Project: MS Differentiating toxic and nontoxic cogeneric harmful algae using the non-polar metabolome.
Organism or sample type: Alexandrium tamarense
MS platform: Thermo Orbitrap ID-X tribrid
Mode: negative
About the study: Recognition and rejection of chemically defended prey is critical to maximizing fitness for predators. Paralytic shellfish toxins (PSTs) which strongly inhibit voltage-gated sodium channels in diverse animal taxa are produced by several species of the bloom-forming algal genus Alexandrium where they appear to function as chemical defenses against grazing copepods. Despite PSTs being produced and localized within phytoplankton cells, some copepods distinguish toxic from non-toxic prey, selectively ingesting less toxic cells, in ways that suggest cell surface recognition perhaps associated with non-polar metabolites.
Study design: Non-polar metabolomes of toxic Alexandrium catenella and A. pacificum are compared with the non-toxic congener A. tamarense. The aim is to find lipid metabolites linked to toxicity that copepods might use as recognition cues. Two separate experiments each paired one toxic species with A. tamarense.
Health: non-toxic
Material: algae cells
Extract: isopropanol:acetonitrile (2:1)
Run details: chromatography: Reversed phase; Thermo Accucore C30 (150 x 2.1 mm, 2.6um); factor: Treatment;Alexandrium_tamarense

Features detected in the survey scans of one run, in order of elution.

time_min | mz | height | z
0.91 | 1009.705 | 9.6e4 | -
0.91 | 443.185 | 9.3e4 | -
0.91 | 262.057 | 8.9e4 | -
0.91 | 511.256 | 8.5e4 | -
0.91 | 479.229 | 8.4e4 | -
0.91 | 1002.515 | 8.1e4 | -
0.91 | 315.127 | 7.8e4 | -
0.92 | 399.166 | 4.2e5 | 1
0.92 | 555.153 | 1.4e5 | -
0.92 | 1079.747 | 1.4e5 | 1
0.92 | 513.144 | 1.1e5 | -
0.92 | 773.339 | 1.0e5 | -
0.92 | 348.110 | 1.0e5 | -
0.92 | 304.914 | 8.7e4 | -
0.93 | 159.975 | 2.6e5 | -
0.93 | 699.330 | 1.6e5 | 1
0.93 | 475.219 | 1.4e5 | -
0.93 | 464.119 | 1.1e5 | -
0.93 | 365.160 | 1.1e5 | -
0.93 | 697.315 | 1.1e5 | -
0.93 | 287.096 | 1.0e5 | -
0.93 | 419.208 | 9.8e4 | -
0.93 | 755.329 | 8.2e4 | -
0.94 | 510.110 | 2.4e5 | -
0.94 | 497.222 | 2.1e5 | 1
0.94 | 663.354 | 1.8e5 | -
0.94 | 267.124 | 1.2e5 | -
0.94 | 1001.512 | 9.5e4 | -
0.94 | 677.369 | 9.4e4 | -
0.94 | 465.214 | 8.5e4 | -
0.94 | 352.121 | 7.9e4 | -
0.95 | 442.183 | 1.9e5 | -
0.95 | 501.196 | 1.8e5 | -
0.95 | 718.146 | 1.6e5 | 1
0.95 | 156.981 | 1.3e5 | -
0.95 | 739.370 | 1.3e5 | -
0.95 | 739.334 | 1.2e5 | -
0.95 | 249.153 | 1.2e5 | -
0.95 | 587.270 | 1.2e5 | -
0.95 | 1571.056 | 9.3e4 | 1
0.95 | 469.191 | 8.6e4 | -
0.96 | 1114.711 | 5.2e5 | 1
0.96 | 1067.702 | 4.0e5 | -
0.96 | 221.082 | 3.0e5 | 1
0.96 | 269.122 | 2.4e5 | -
0.96 | 571.275 | 2.0e5 | -
0.96 | 1115.705 | 1.9e5 | -
0.96 | 307.192 | 1.4e5 | -
0.96 | 235.134 | 1.1e5 | -
0.96 | 415.176 | 7.9e4 | -
0.97 | 684.433 | 2.5e5 | 1
0.97 | 327.145 | 2.3e5 | 1
0.97 | 423.185 | 2.1e5 | -
0.97 | 172.830 | 2.0e5 | -
0.97 | 807.490 | 1.2e5 | -
0.97 | 439.198 | 9.2e4 | -
0.97 | 717.169 | 8.8e4 | -
0.97 | 387.185 | 8.7e4 | -
0.98 | 373.150 | 3.6e5 | 1
0.98 | 572.343 | 2.3e5 | 1
0.98 | 685.426 | 2.1e5 | 1
0.98 | 729.435 | 2.0e5 | 1
0.98 | 526.340 | 1.7e5 | 1
0.98 | 545.150 | 1.7e5 | -
0.98 | 801.407 | 1.2e5 | -
0.98 | 589.286 | 9.8e4 | -
0.98 | 281.130 | 9.6e4 | -
0.98 | 977.486 | 9.4e4 | -
0.99 | 640.331 | 1.8e5 | 1
0.99 | 373.202 | 1.7e5 | -
0.99 | 493.245 | 9.7e4 | -
0.99 | 547.187 | 8.4e4 | -
1.00 | 632.365 | 2.8e5 | 1
1.00 | 719.406 | 2.0e5 | 1
1.00 | 305.176 | 2.0e5 | 1
1.00 | 807.436 | 1.3e5 | 1
1.00 | 311.187 | 1.1e5 | -
1.00 | 573.291 | 1.1e5 | -
1.00 | 411.181 | 1.0e5 | -
1.00 | 495.261 | 8.8e4 | -
1.01 | 740.185 | 3.1e5 | 1
1.01 | 359.126 | 1.5e5 | -
1.01 | 1093.763 | 1.2e5 | 1
1.01 | 659.322 | 1.0e5 | -
1.01 | 303.160 | 7.8e4 | -
1.02 | 255.823 | 3.8e5 | -
1.02 | 257.820 | 3.3e5 | -
1.02 | 201.802 | 2.9e5 | -
1.02 | 205.840 | 2.8e5 | -
1.02 | 182.987 | 2.6e5 | -
1.02 | 566.188 | 2.4e5 | -
1.02 | 1127.724 | 2.3e5 | 1
1.02 | 207.837 | 2.0e5 | -
1.02 | 639.358 | 1.5e5 | -
1.02 | 219.846 | 1.4e5 | -
1.02 | 1081.718 | 1.1e5 | 1
1.02 | 462.964 | 5.1e5 | 1
1.02 | 299.150 | 1.0e5 | -
1.02 | 1101.708 | 8.9e4 | 1
1.02 | 747.469 | 8.7e4 | -
1.02 | 452.212 | 8.6e4 | -
1.03 | 418.974 | 2.0e5 | -
1.03 | 668.164 | 1.5e5 | 1
1.03 | 333.171 | 1.2e5 | -
1.03 | 257.155 | 1.0e5 | -
1.03 | 267.161 | 7.9e4 | -
1.04 | 297.125 | 2.3e5 | -
1.04 | 375.217 | 9.2e4 | -
1.05 | 622.359 | 4.5e5 | -
1.05 | 571.164 | 1.1e5 | -
1.05 | 1009.705 | 9.3e4 | 1
1.06 | 638.354 | 3.9e5 | -
1.06 | 173.926 | 2.1e5 | -
1.07 | 420.251 | 9.2e4 | -
1.08 | 534.229 | 2.7e5 | 1
1.09 | 193.927 | 7.9e4 | -
1.10 | 170.833 | 3.5e5 | -
1.10 | 623.363 | 1.9e5 | -
1.10 | 351.181 | 1.5e5 | -
1.10 | 309.171 | 1.5e5 | -
1.10 | 1103.679 | 1.4e5 | 1
1.10 | 341.152 | 1.0e5 | -
1.10 | 808.493 | 7.9e4 | -
1.11 | 1068.706 | 2.6e5 | 1
1.11 | 781.287 | 2.0e5 | 1
1.11 | 407.169 | 1.7e5 | -
1.11 | 657.280 | 1.6e5 | -
1.11 | 387.286 | 1.0e5 | -
1.11 | 425.218 | 1.0e5 | -
1.11 | 283.138 | 8.7e4 | -
1.11 | 797.461 | 8.0e4 | -
1.12 | 988.527 | 1.4e5 | -
1.12 | 411.239 | 9.2e4 | -
1.13 | 512.961 | 3.5e5 | 1
1.13 | 309.207 | 3.2e5 | 1
1.13 | 975.488 | 1.9e5 | 1
1.13 | 629.153 | 1.5e5 | -
1.13 | 574.038 | 1.2e5 | -
1.13 | 236.106 | 1.1e5 | -
1.13 | 1069.699 | 1.1e5 | 1
1.13 | 493.318 | 8.1e4 | -
1.14 | 267.114 | 1.5e5 | -
1.14 | 468.971 | 1.1e5 | -
1.14 | 731.184 | 9.7e4 | -
1.14 | 259.817 | 9.6e4 | -
1.14 | 421.155 | 9.6e4 | -
1.15 | 707.344 | 3.7e5 | 1
1.15 | 239.129 | 1.2e5 | -
1.15 | 667.309 | 1.1e5 | -
1.15 | 939.512 | 8.8e4 | -
1.15 | 395.244 | 8.7e4 | -
1.15 | 291.161 | 8.5e4 | -
1.15 | 1115.716 | 1.4e5 | -
1.15 | 672.166 | 8.2e4 | -
1.16 | 719.340 | 4.0e5 | 1
1.16 | 309.153 | 1.8e5 | -
1.16 | 427.234 | 1.1e5 | 1
1.16 | 337.238 | 1.0e5 | -
1.17 | 441.192 | 1.4e5 | -
1.17 | 576.035 | 1.4e5 | -
1.18 | 263.166 | 1.3e5 | -
1.18 | 708.309 | 1.3e5 | -
1.18 | 661.396 | 8.1e4 | -
1.19 | 1127.724 | 3.1e5 | 1
1.19 | 431.184 | 3.0e5 | 1
1.19 | 242.083 | 1.3e5 | -
1.19 | 499.172 | 1.3e5 | -
1.19 | 275.166 | 9.2e4 | -
1.19 | 459.203 | 8.3e4 | -
1.20 | 289.181 | 1.9e5 | 1
1.20 | 1081.717 | 9.8e4 | 1
1.21 | 785.322 | 1.3e5 | 1
1.21 | 555.169 | 1.1e5 | -
1.21 | 194.989 | 9.0e4 | -
1.22 | 707.305 | 3.7e5 | -
1.22 | 325.202 | 2.1e5 | 1
1.22 | 709.302 | 1.2e5 | 1
1.22 | 1129.722 | 8.5e4 | -
1.23 | 345.183 | 1.7e5 | -
1.23 | 671.328 | 1.5e5 | 1
1.23 | 939.512 | 1.2e5 | -
1.23 | 837.352 | 1.2e5 | 1
1.23 | 313.239 | 9.9e4 | -
1.24 | 339.217 | 2.8e5 | 1
1.24 | 671.163 | 1.9e5 | -
1.24 | 249.150 | 1.5e5 | -
1.24 | 821.321 | 1.4e5 | 1
1.24 | 590.250 | 1.1e5 | 1
1.24 | 831.312 | 8.9e4 | 1
1.25 | 552.319 | 3.8e5 | 1
1.25 | 699.158 | 1.5e5 | 1
1.25 | 357.207 | 1.0e5 | 1
1.25 | 416.162 | 1.0e5 | -
1.26 | 723.375 | 2.7e5 | 1
1.26 | 712.321 | 1.7e5 | -
1.26 | 437.201 | 1.6e5 | -
1.26 | 429.250 | 1.1e5 | 1
1.26 | 311.223 | 1.0e5 | -
1.26 | 454.130 | 8.0e4 | -
1.27 | 392.161 | 1.1e5 | -
1.30 | 759.216 | 3.2e5 | 1
1.30 | 787.325 | 1.3e5 | 1
1.30 | 518.968 | 1.2e5 | -
1.30 | 939.499 | 1.0e5 | -
1.31 | 673.344 | 4.5e5 | 1
1.31 | 833.328 | 3.1e5 | 1
1.31 | 849.308 | 1.6e5 | 1
1.31 | 776.267 | 7.9e4 | -
1.32 | 710.324 | 4.0e5 | 1
1.32 | 1393.702 | 2.0e5 | 1
1.32 | 1068.706 | 1.9e5 | 1
1.32 | 736.340 | 1.1e5 | -
1.33 | 711.318 | 3.3e5 | -
1.33 | 359.222 | 2.2e5 | 1
1.33 | 1115.705 | 2.1e5 | -
1.33 | 1104.683 | 1.1e5 | -
1.34 | 554.333 | 3.8e5 | 1
1.34 | 971.505 | 1.9e5 | 1
1.34 | 775.431 | 1.1e5 | -
1.34 | 363.254 | 8.9e4 | -
1.35 | 353.233 | 1.9e5 | 1
1.35 | 1229.633 | 1.1e5 | 1
1.35 | 492.319 | 1.0e5 | -
1.35 | 399.218 | 9.3e4 | -
1.36 | 807.436 | 3.5e5 | 1
1.36 | 548.254 | 2.4e5 | -
1.37 | 671.263 | 1.7e5 | -
1.37 | 652.297 | 8.6e4 | -
1.38 | 889.448 | 1.9e5 | 1
1.38 | 610.286 | 7.8e4 | -
1.39 | 699.194 | 4.3e5 | 1
1.39 | 1013.454 | 1.7e5 | 1
1.39 | 201.802 | 1.5e5 | -
1.39 | 543.283 | 1.2e5 | -
1.39 | 221.118 | 8.6e4 | -
1.39 | 572.271 | 4.2e5 | 1
1.39 | 672.114 | 2.1e5 | -
1.39 | 670.117 | 1.7e5 | -
1.39 | 493.227 | 1.4e5 | 1
1.39 | 475.167 | 9.6e4 | -
1.40 | 833.403 | 4.5e5 | 1
1.40 | 373.202 | 1.4e5 | -
1.40 | 422.140 | 1.0e5 | -
1.40 | 1082.721 | 8.7e4 | -
1.41 | 174.956 | 3.7e5 | -
1.41 | 1127.724 | 3.6e5 | 1
1.41 | 309.174 | 2.5e5 | -
1.41 | 685.239 | 1.0e5 | -
1.41 | 477.323 | 9.6e4 | -
1.41 | 829.387 | 9.0e4 | 1
1.42 | 1065.565 | 3.2e5 | 1
1.42 | 589.143 | 1.4e5 | -
1.42 | 667.264 | 1.4e5 | 1
1.42 | 173.436 | 1.2e5 | -
1.42 | 593.242 | 1.1e5 | -
1.42 | 279.164 | 9.8e4 | -
1.43 | 365.269 | 3.6e5 | -
1.43 | 1081.718 | 1.3e5 | -
1.43 | 469.237 | 1.2e5 | -
1.43 | 212.911 | 9.4e4 | -
1.43 | 317.116 | 9.3e4 | -
1.43 | 415.249 | 8.4e4 | -
1.44 | 1016.617 | 1.3e5 | 1
1.44 | 835.467 | 1.1e5 | -
1.44 | 627.211 | 1.1e5 | -
1.44 | 313.175 | 1.0e5 | -
1.44 | 453.242 | 9.4e4 | -
1.44 | 1055.536 | 9.1e4 | -
1.45 | 645.343 | 4.4e5 | 1
1.45 | 323.169 | 1.0e5 | -
1.45 | 857.418 | 9.1e4 | -
1.45 | 819.457 | 8.0e4 | -
1.47 | 291.197 | 4.3e5 | 1
1.47 | 635.214 | 3.0e5 | 1
1.47 | 1067.580 | 1.5e5 | 1
1.47 | 558.327 | 1.2e5 | -
1.47 | 683.163 | 1.2e5 | -
1.47 | 439.190 | 1.2e5 | -
1.47 | 200.859 | 1.2e5 | -
1.47 | 568.963 | 1.1e5 | -
1.47 | 745.436 | 1.0e5 | -
1.47 | 366.273 | 9.1e4 | -
1.48 | 805.326 | 1.4e5 | 1
1.49 | 574.286 | 2.6e5 | -
1.49 | 275.202 | 2.0e5 | -
1.49 | 560.304 | 1.5e5 | -
1.49 | 669.279 | 1.0e5 | -
1.49 | 637.323 | 8.8e4 | -
1.49 | 601.357 | 8.7e4 | -
1.50 | 638.254 | 1.3e5 | -
1.50 | 395.259 | 1.1e5 | -
1.50 | 512.295 | 1.1e5 | -
1.50 | 688.425 | 9.6e4 | 1
1.50 | 508.314 | 8.4e4 | -
1.51 | 536.233 | 1.5e5 | -
1.51 | 592.264 | 1.1e5 | -
1.51 | 725.379 | 1.0e5 | -
1.51 | 751.406 | 9.8e4 | -
1.52 | 772.504 | 2.8e5 | 1
1.52 | 671.349 | 2.3e5 | 1
1.52 | 748.284 | 1.6e5 | -
1.52 | 550.270 | 1.4e5 | -
1.52 | 575.290 | 1.1e5 | -
1.52 | 653.318 | 9.5e4 | -
1.52 | 643.289 | 9.3e4 | -
1.52 | 379.156 | 9.0e4 | -
1.52 | 312.168 | 8.7e4 | -
1.53 | 511.292 | 3.5e5 | 1
1.54 | 1018.632 | 4.6e5 | 1
1.54 | 633.303 | 3.6e5 | 1
1.54 | 422.255 | 2.5e5 | 1
1.54 | 1069.596 | 1.3e5 | -
1.54 | 1217.861 | 1.3e5 | -
1.55 | 747.281 | 4.7e5 | -
1.55 | 490.243 | 3.0e5 | 1
1.55 | 899.475 | 2.1e5 | 1
1.55 | 1118.664 | 1.9e5 | 1
1.55 | 872.536 | 1.8e5 | 1
1.55 | 376.249 | 1.3e5 | -
1.55 | 412.226 | 1.0e5 | -
1.56 | 353.233 | 3.6e5 | 1
1.56 | 701.291 | 2.3e5 | 1
1.56 | 623.275 | 1.4e5 | -
1.56 | 405.228 | 1.2e5 | -
1.56 | 1023.517 | 9.6e4 | -
1.57 | 967.669 | 3.9e5 | 1
1.57 | 496.306 | 3.5e5 | 1
1.57 | 1025.479 | 2.3e5 | 1
1.57 | 933.434 | 1.4e5 | -
1.57 | 1218.863 | 1.0e5 | -
1.57 | 620.313 | 9.0e4 | -
1.57 | 657.290 | 7.9e4 | -
1.58 | 941.661 | 4.7e5 | 1
1.58 | 951.689 | 3.0e5 | 1
1.58 | 413.270 | 3.0e5 | 1
1.58 | 542.747 | 2.9e5 | 1
1.58 | 574.320 | 2.6e5 | 1
1.58 | 1065.667 | 2.0e5 | 1
1.58 | 540.749 | 1.8e5 | -
1.58 | 636.291 | 1.0e5 | -
1.59 | 1067.701 | 3.9e5 | 1
1.59 | 1019.677 | 1.2e5 | 1
1.59 | 601.029 | 8.3e4 | -
1.60 | 341.212 | 2.1e5 | -
1.61 | 353.200 | 3.6e5 | -
1.61 | 477.271 | 2.3e5 | -
1.61 | 359.222 | 1.3e5 | -
1.61 | 881.418 | 1.2e5 | -
1.62 | 373.010 | 1.4e5 | -
1.62 | 295.228 | 1.1e5 | -
1.62 | 685.179 | 9.5e4 | -
1.63 | 663.426 | 7.9e4 | -
1.63 | 422.230 | 1.4e5 | -
1.63 | 863.426 | 9.8e4 | -
1.63 | 537.018 | 8.0e4 | -
1.64 | 707.344 | 3.4e5 | 1
1.64 | 720.344 | 2.5e5 | -
1.64 | 736.323 | 2.2e5 | -
1.64 | 358.994 | 8.8e4 | -
1.66 | 293.180 | 3.4e5 | -
1.66 | 675.355 | 2.7e5 | -
1.66 | 466.295 | 2.3e5 | 1
1.66 | 173.435 | 1.3e5 | -
1.66 | 546.332 | 1.3e5 | -
1.66 | 213.015 | 8.6e4 | -
1.67 | 397.227 | 1.8e5 | -
1.67 | 895.434 | 1.6e5 | 1
1.67 | 450.267 | 1.0e5 | -
1.67 | 566.354 | 1.0e5 | -
1.67 | 709.288 | 1.0e5 | 1
1.68 | 435.312 | 3.8e5 | 1
1.68 | 618.960 | 2.0e5 | -
1.68 | 754.295 | 9.1e4 | -
1.69 | 1236.723 | 1.6e5 | -
1.69 | 249.150 | 1.1e5 | -
1.70 | 397.238 | 3.9e5 | 1
1.70 | 411.254 | 3.7e5 | 1
1.70 | 721.347 | 1.4e5 | -
1.70 | 532.350 | 8.4e4 | -
1.71 | 381.264 | 2.5e5 | 1
1.71 | 1227.754 | 1.8e5 | -
1.71 | 464.256 | 1.4e5 | -
1.71 | 771.381 | 1.4e5 | 1
1.71 | 422.328 | 8.5e4 | -
1.71 | 294.183 | 8.1e4 | -
1.72 | 1235.719 | 2.2e5 | -
1.72 | 1157.704 | 1.9e5 | 1
1.72 | 547.337 | 1.3e5 | -
1.72 | 327.233 | 9.4e4 | -
1.72 | 327.190 | 8.6e4 | -
1.72 | 1237.725 | 8.1e4 | -
1.72 | 1798.090 | 8.0e4 | -
1.73 | 1144.680 | 2.5e5 | 1
1.73 | 501.287 | 2.3e5 | 1
1.73 | 1447.918 | 1.7e5 | 1
1.73 | 441.253 | 1.5e5 | -
1.73 | 683.401 | 1.2e5 | -
1.73 | 610.636 | 1.2e5 | -
1.73 | 602.137 | 1.1e5 | -
1.73 | 355.285 | 1.1e5 | -
